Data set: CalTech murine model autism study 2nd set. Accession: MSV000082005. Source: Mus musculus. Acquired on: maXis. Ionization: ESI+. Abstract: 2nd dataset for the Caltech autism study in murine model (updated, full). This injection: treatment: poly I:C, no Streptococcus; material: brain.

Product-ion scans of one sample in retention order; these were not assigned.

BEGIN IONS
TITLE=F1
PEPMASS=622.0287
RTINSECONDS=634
192.9691 3
268.9936 3
287.9475 4
289.9459 3
393.9675 6
413.9731 4
415.9684 4
455.9844 8
477.9910 4
540.0067 10
573.3627 5
619.3699 13
620.3657 8
622.0300 100
END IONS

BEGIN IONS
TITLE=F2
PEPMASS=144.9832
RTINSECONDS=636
121.9664 100
123.9644 15
127.0374 11
134.9595 6
144.9821 51
END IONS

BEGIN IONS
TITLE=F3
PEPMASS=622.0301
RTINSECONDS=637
245.9374 5
269.9344 4
287.9524 4
311.9617 4
393.9682 5
413.9799 5
415.9713 5
476.0068 4
477.9924 4
540.0209 5
573.3589 5
619.3678 21
620.3787 5
622.0295 100
END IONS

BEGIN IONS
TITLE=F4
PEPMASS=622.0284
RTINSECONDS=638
138.1157 5
268.9309 5
274.9412 5
315.9942 4
393.9550 7
455.9923 4
475.9900 11
477.9841 5
540.0049 14
558.0101 5
580.1661 4
619.3735 19
620.3702 10
622.0297 100
END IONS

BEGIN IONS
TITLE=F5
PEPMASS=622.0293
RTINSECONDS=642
101.0955 3
117.0896 3
185.9419 3
253.9258 3
269.9402 5
283.8436 3
290.9369 6
352.9442 3
457.9771 3
515.3291 6
545.1658 3
619.3691 20
620.3737 9
622.0295 100
END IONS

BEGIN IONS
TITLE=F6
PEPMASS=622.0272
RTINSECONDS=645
97.0332 4
186.9592 5
351.9616 4
391.9748 5
393.9679 4
413.9759 5
445.3626 4
475.9965 5
477.9961 7
540.0114 10
558.0154 5
619.3746 12
620.3696 6
622.0275 100
END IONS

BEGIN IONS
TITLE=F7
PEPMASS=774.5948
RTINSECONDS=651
184.0740 100
185.0789 7
204.0855 5
264.2665 4
274.0916 6
366.1395 6
392.2874 5
629.5651 4
633.5794 11
634.5886 6
693.9990 7
771.5833 7
772.5925 14
774.5991 33
END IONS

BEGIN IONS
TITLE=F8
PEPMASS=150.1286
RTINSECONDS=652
110.0804 8
132.1043 10
134.0988 6
136.1105 6
150.1265 100
END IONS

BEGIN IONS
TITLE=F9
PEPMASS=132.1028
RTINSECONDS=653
86.0956 70
88.0012 20
94.1147 21
97.0092 36
100.0141 27
104.1258 18
106.0149 31
109.0210 34
111.0202 85
112.0020 19
112.0187 79
120.9660 24
121.9631 45
132.1064 100
END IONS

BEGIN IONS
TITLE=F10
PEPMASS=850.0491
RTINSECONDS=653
117.0892 8
173.9946 11
184.0730 23
185.0780 13
221.0708 14
563.9641 15
673.5082 7
675.7896 8
797.4997 12
807.9965 100
809.0206 13
814.5640 7
846.5920 11
850.0479 67
END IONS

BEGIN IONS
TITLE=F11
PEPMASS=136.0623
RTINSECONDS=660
117.9604 21
136.0621 100
END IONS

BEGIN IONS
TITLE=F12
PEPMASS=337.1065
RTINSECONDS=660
84.0877 6
88.0753 13
169.9883 13
292.7025 9
319.0889 10
320.2882 9
334.9528 7
335.2068 6
335.2305 13
337.1021 100
END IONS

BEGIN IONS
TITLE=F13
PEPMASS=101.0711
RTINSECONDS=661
88.0062 7
89.0003 8
98.0075 14
101.0706 100
END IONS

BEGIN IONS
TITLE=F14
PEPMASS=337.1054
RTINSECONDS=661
138.1321 8
165.0513 11
179.0929 15
208.0246 10
217.8710 9
223.1185 9
249.1466 14
249.9167 10
253.1163 9
277.1589 12
296.3343 13
308.8988 10
335.2230 28
337.1093 100
END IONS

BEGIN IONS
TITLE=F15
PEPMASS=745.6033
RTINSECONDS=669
184.0759 22
252.2705 22
264.2698 100
265.2748 24
282.2808 13
300.2911 8
385.2748 16
546.5276 19
564.5366 35
600.5102 17
601.5100 23
726.5911 53
727.5905 27
742.5316 16
END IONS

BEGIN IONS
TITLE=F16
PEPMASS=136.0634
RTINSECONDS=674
94.9417 9
117.9628 15
125.9957 10
131.0926 6
136.0619 100
END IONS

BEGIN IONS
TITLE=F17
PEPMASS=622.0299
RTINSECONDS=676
87.0535 4
117.0935 5
268.9281 4
317.9314 3
349.9680 4
393.9701 5
477.9842 4
515.3350 4
540.0040 6
605.4124 3
618.5992 4
619.3591 13
620.3809 15
622.0284 100
END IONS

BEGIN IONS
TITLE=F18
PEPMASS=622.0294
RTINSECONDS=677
117.0894 5
201.1707 4
215.1510 5
267.8464 4
274.9364 5
287.9476 4
311.9523 6
351.9644 5
413.9764 6
416.9529 4
558.0164 5
619.3758 20
620.3707 10
622.0301 100
END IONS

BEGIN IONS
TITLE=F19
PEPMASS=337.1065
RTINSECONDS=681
151.0956 4
216.0878 4
225.0368 3
275.9875 9
295.1671 8
296.3516 10
302.9559 6
335.2203 14
335.2637 8
337.1062 100
END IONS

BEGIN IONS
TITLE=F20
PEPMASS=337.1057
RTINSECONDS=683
123.1279 10
140.0569 6
140.9189 8
232.1282 5
236.2915 7
276.2570 6
277.2475 8
281.1314 6
303.2043 6
305.1387 8
335.1591 8
335.2148 10
335.2566 6
337.1071 100
END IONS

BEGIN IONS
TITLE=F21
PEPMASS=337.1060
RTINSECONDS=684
125.0245 10
125.1017 11
156.0862 5
181.0838 5
212.9441 8
213.1823 6
264.0827 8
282.1905 7
295.1556 5
318.2240 7
319.2499 9
335.1892 6
335.2187 7
337.1047 100
END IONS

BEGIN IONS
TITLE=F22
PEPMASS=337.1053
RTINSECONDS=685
123.9792 4
141.1563 9
175.0905 5
184.8924 8
185.0849 6
209.1515 5
290.8853 5
291.2187 4
320.2889 5
335.1409 8
335.1870 4
335.2231 28
335.3168 4
337.1039 100
END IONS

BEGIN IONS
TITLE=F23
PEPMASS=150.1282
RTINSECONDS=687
136.9361 5
150.1302 100
END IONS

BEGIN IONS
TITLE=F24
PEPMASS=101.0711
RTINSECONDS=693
98.0075 14
101.0705 100
END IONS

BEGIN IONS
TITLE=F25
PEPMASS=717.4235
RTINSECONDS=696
137.0942 7
184.0721 28
207.0800 5
228.1556 4
293.7108 5
441.2209 15
497.2807 100
498.2880 20
515.2875 5
575.4966 25
576.5076 24
588.8679 4
715.5788 5
717.4265 66
END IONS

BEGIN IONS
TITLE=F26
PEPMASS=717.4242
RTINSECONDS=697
151.1120 11
184.0734 30
200.1149 15
221.1457 15
311.2585 12
441.2174 18
442.2166 11
497.2764 84
498.2557 11
498.2946 24
575.5076 100
576.5054 16
715.4303 13
717.4309 96
END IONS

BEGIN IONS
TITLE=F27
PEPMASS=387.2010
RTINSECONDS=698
131.9958 10
340.3470 7
341.1935 14
383.8362 7
384.7085 12
385.0305 6
385.2575 32
385.2967 18
387.1974 100
END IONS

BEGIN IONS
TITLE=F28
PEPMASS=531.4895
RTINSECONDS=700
148.0917 1
201.1682 2
222.9329 1
316.9832 1
361.2784 1
395.2656 1
426.3708 1
427.2664 2
437.1519 1
440.8380 2
487.3667 2
490.4141 2
524.5267 1
531.4884 100
END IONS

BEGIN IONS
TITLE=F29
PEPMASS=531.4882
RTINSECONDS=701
99.0556 1
117.0913 1
248.7689 1
249.8253 1
260.1778 2
262.2578 1
331.2219 1
387.1360 1
416.9437 2
507.3377 2
509.0447 2
527.5613 1
529.3748 2
531.4860 100
END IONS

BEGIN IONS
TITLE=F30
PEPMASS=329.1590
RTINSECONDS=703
116.9693 7
162.9951 11
263.8934 11
281.0681 7
281.9066 13
283.1322 10
284.8207 9
286.9199 9
286.9713 8
304.9336 11
304.9832 8
308.0109 7
327.2861 10
329.1583 100
END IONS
